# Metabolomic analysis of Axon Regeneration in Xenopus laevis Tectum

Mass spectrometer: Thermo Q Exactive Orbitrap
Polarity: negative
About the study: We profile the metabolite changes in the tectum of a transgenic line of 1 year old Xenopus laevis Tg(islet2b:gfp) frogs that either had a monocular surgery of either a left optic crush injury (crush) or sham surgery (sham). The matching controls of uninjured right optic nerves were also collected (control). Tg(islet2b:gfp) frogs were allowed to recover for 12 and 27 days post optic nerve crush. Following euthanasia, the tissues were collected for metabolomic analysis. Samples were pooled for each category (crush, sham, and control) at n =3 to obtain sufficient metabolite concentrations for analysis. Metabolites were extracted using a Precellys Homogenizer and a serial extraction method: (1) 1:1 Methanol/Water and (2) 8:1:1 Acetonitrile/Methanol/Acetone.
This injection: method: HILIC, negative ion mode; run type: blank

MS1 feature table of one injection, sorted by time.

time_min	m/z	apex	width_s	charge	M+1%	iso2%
12.76	185.8651	2.6e3	7	-	-	-
12.76	128.8771	2.2e3	7	-	-	-
12.76	206.0125	1.5e3	15	-	-	-
12.76	789.5512	9.4e2	20	-	-	-
12.76	246.1249	7.5e2	12	-	-	-
12.76	206.7890	6.6e2	12	-	-	-
12.76	202.9485	4.6e2	12	-	-	-
12.80	166.9148	2.6e3	10	-	-	-
12.80	168.9119	2.2e3	10	-	-	-
12.80	789.5238	5.4e2	13	-	-	-
12.83	187.8605	1.8e4	5	-	-	-
12.83	162.8346	2.0e3	12	-	-	-
12.83	87.7252	8.1e2	12	-	-	-
12.86	193.8151	1.7e4	12	-	-	-
12.86	381.1605	4.6e3	15	-	-	-
12.86	186.1031	4.5e3	17	1	18	-
12.86	200.1189	4.3e3	15	-	-	-
12.86	135.9700	3.7e3	11	-	-	-
12.86	134.8937	3.5e3	8	-	-	-
12.86	190.8940	3.4e3	10	-	-	-
12.86	173.0844	2.5e3	17	-	-	-
12.86	167.9310	2.0e3	12	-	-	-
12.86	117.9999	1.1e3	8	-	-	-
12.86	87.7272	8.4e2	20	-	-	-
12.86	199.0351	8.0e2	8	-	-	-
12.86	391.1895	7.1e2	7	-	-	-
12.88	439.6846	6.7e3	10	-	-	-
12.88	188.8970	4.4e3	8	-	-	-
12.88	91.0008	4.3e3	13	-	-	-
12.88	437.6877	2.9e3	6	-	-	-
12.88	142.9089	2.5e3	15	-	-	-
12.88	250.1117	2.1e3	17	-	-	-
12.88	256.9195	2.1e3	10	-	-	-
12.88	383.1576	2.1e3	13	-	-	-
12.88	411.6532	1.5e3	12	-	-	-
12.88	156.0559	1.0e3	18	-	-	-
12.94	92.0058	2.0e4	8	-	-	-
12.94	166.8324	1.7e4	15	-	-	-
12.94	170.8701	1.5e4	7	-	-	-
12.94	163.8387	1.4e4	7	-	-	-
12.94	190.9280	1.3e4	13	-	-	-
12.94	128.9586	1.2e4	14	-	-	-
12.94	102.9557	1.2e4	8	-	-	-
12.94	92.9268	1.0e4	8	-	-	-
12.94	180.8991	9.2e3	20	-	-	-
12.94	159.8444	9.1e3	7	-	-	-
12.94	259.8164	9.0e3	15	-	-	-
12.94	209.8334	8.6e3	17	-	-	-
12.94	172.8672	7.8e3	18	-	-	-
12.94	223.8493	7.0e3	10	-	-	-
12.94	123.9010	6.7e3	10	-	-	-
12.94	107.9927	6.5e3	7	-	-	-
12.94	174.9555	6.1e3	18	-	-	-
12.94	94.9893	6.1e3	8	-	-	-
12.94	189.9311	5.7e3	21	-	-	-
12.94	188.9712	5.1e3	10	-	-	-
12.94	169.8733	5.1e3	8	-	-	-
12.94	179.9022	4.7e3	11	-	-	-
12.94	203.7987	4.1e3	17	-	-	-
12.94	219.0966	3.6e3	17	-	-	-
12.94	206.9442	3.1e3	17	-	-	-
12.94	129.9748	3.1e3	17	-	-	-
12.94	105.9593	2.2e3	20	-	-	-
12.94	174.8643	1.9e3	13	-	-	-
12.94	87.7253	1.0e3	12	-	-	-
12.94	87.7230	5.8e2	20	-	-	-
12.96	789.5292	8.6e2	11	-	-	-
13.04	221.8522	1.4e4	6	-	-	-
13.04	91.8758	4.7e2	20	-	-	-
13.07	134.8936	5.1e3	8	-	-	-
13.07	135.9700	3.1e3	6	-	-	-
13.07	140.9118	2.4e3	6	-	-	-
13.07	138.8591	2.2e3	8	-	-	-
13.07	129.9747	2.0e3	8	-	-	-
13.07	96.9864	1.9e3	20	-	-	-
13.07	130.9557	1.5e3	35	-	-	-
13.12	94.9239	5.9e3	10	-	-	-
13.12	153.8677	2.4e3	14	-	-	-
13.15	189.8575	1.8e4	7	-	-	-
13.15	170.8701	1.5e4	12	-	-	-
13.15	209.8334	1.4e4	21	-	-	-
13.15	190.9279	1.0e4	7	-	-	-
13.15	204.9437	8.7e3	7	-	-	-
13.15	203.7987	8.7e3	7	-	-	-
13.15	184.8859	7.9e3	11	-	-	-
13.15	169.8732	7.3e3	22	-	-	-
13.15	119.9459	6.8e3	21	-	-	-
13.15	135.9700	6.8e3	6	-	-	-
13.15	197.8025	5.7e3	17	-	-	-
13.15	219.0966	5.7e3	21	-	-	-
13.15	188.8970	5.6e3	17	-	-	-
13.15	91.0013	5.3e3	7	-	-	-
13.15	142.9089	5.3e3	12	-	-	-
13.15	228.9939	5.1e3	38	-	-	-
13.15	171.8703	5.1e3	24	-	-	-
13.15	182.0220	4.7e3	12	-	-	-
13.15	186.8830	4.0e3	12	-	-	-
13.15	94.9893	3.5e3	12	-	-	-
13.15	190.8940	3.4e3	15	-	-	-
13.15	183.8890	3.3e3	15	-	-	-
13.15	231.9316	3.3e3	14	-	-	-
13.15	218.9595	3.3e3	15	-	-	-
13.15	157.8717	2.9e3	31	-	-	-
13.15	182.8961	2.8e3	17	-	-	-
13.15	192.9284	2.5e3	12	-	-	-
13.15	154.8977	2.5e3	19	-	-	-
13.15	162.9021	2.4e3	11	-	-	-
13.15	305.9635	2.4e3	17	-	-	-
13.15	150.9407	2.3e3	22	-	-	-
13.15	159.8779	2.3e3	19	-	-	-
13.15	136.9089	2.2e3	15	-	-	-
13.15	298.0967	2.2e3	31	-	-	-
13.15	185.8651	2.1e3	19	-	-	-
13.15	181.8992	2.0e3	20	-	-	-
13.15	211.8305	1.9e3	20	-	-	-
13.15	414.6117	1.8e3	19	-	-	-
13.15	160.9146	1.8e3	22	-	-	-
13.15	185.8861	1.7e3	19	-	-	-
13.15	218.8169	1.7e3	21	-	-	-
13.15	217.9627	1.6e3	16	-	-	-
13.15	137.0082	1.6e3	42	-	-	-
13.15	196.9119	1.5e3	20	-	-	-
13.15	208.9396	1.5e3	15	-	-	-
13.15	172.0825	1.4e3	20	-	-	-
13.15	208.9306	1.4e3	15	-	-	-
13.15	242.0018	1.4e3	15	-	-	-
13.15	87.7291	1.4e3	41	-	-	-
13.15	260.8162	1.4e3	32	-	-	-
13.15	126.9040	1.3e3	27	-	-	-
13.15	195.9149	1.3e3	18	-	-	-
13.15	196.9153	1.2e3	25	-	-	-
13.15	299.8663	1.2e3	22	-	-	-
13.15	789.5593	1.2e3	12	-	-	-
13.15	307.9610	1.2e3	24	-	-	-
13.15	210.0710	1.1e3	34	-	-	-
13.15	141.0160	1.1e3	17	-	-	-
13.15	202.9870	1.0e3	19	-	-	-
13.15	192.0195	9.3e2	29	-	-	-
13.15	168.8748	9.2e2	19	-	-	-
13.15	423.2075	8.7e2	38	-	-	-
13.15	126.9794	8.1e2	20	-	-	-
13.15	391.1894	7.4e2	12	-	-	-
13.22	132.8671	1.6e4	11	-	-	-
13.24	163.8387	2.1e4	12	-	-	-
13.24	127.0003	1.9e4	21	-	-	-
13.24	128.9586	1.8e4	26	-	-	-
13.24	223.8493	1.8e4	19	-	-	-
13.24	443.6787	1.7e4	12	-	-	-
13.24	136.8610	1.5e4	12	-	-	-
13.24	119.0339	1.3e4	15	-	-	-
13.24	437.6876	1.3e4	14	-	-	-
13.24	186.1031	1.0e4	28	-	-	-
13.24	180.8991	8.2e3	19	-	-	-
13.24	194.9882	8.0e3	20	-	-	-
13.24	177.8441	7.5e3	7	-	-	-
13.24	179.8412	7.4e3	11	-	-	-
13.24	445.6758	7.2e3	8	-	-	-
13.24	469.7128	7.1e3	31	-	-	-
13.24	125.8992	7.0e3	9	-	-	-
13.24	155.8733	7.0e3	34	-	-	-
13.24	170.9435	6.6e3	26	-	-	-
13.24	467.7160	6.3e3	29	-	-	-
13.24	189.9310	6.3e3	22	-	-	-
13.24	179.9021	6.2e3	7	-	-	-
13.24	256.8220	6.2e3	15	1	21	92
13.24	262.9764	6.0e3	15	-	-	-
13.24	411.6533	5.7e3	12	-	-	-
13.24	203.9467	5.5e3	17	-	-	-
13.24	194.9148	5.2e3	12	-	-	-
13.24	166.8342	5.1e3	15	-	-	-
13.24	413.6503	5.0e3	27	-	-	-
13.24	330.9640	4.9e3	12	-	-	-
13.24	279.8668	4.4e3	17	-	-	-
13.24	238.9316	4.2e3	24	-	-	-
13.24	125.8981	3.8e3	12	-	-	-
13.24	465.7188	3.8e3	12	-	-	-
13.24	415.6473	3.6e3	27	-	-	-
13.24	152.8828	3.6e3	29	-	-	-
13.24	264.9347	3.3e3	27	-	-	-
13.24	217.8598	3.3e3	26	-	-	-
13.24	126.8800	3.3e3	15	-	-	-
13.24	196.9466	3.2e3	21	-	-	-
13.24	281.8639	3.1e3	24	-	-	-
13.24	191.8546	3.1e3	24	-	-	-
13.24	206.9442	3.0e3	19	-	-	-
13.24	223.7982	2.8e3	11	-	-	-
13.24	157.8622	2.8e3	19	-	-	-
13.24	193.9180	2.7e3	12	-	-	-
13.24	325.1845	2.6e3	19	-	-	-
13.24	128.8770	2.4e3	12	-	-	-
13.24	142.8957	2.2e3	15	-	-	-
13.24	146.9378	2.0e3	17	-	-	-
13.24	229.8840	2.0e3	11	-	-	-
13.24	184.0190	2.0e3	15	-	-	-
13.24	125.8719	2.0e3	12	-	-	-
13.24	311.1691	2.0e3	26	-	-	-
13.24	222.8555	1.9e3	19	-	-	-
13.24	384.9358	1.9e3	24	-	-	-
13.24	166.9236	1.8e3	19	-	-	-
13.24	473.7069	1.8e3	25	-	-	-
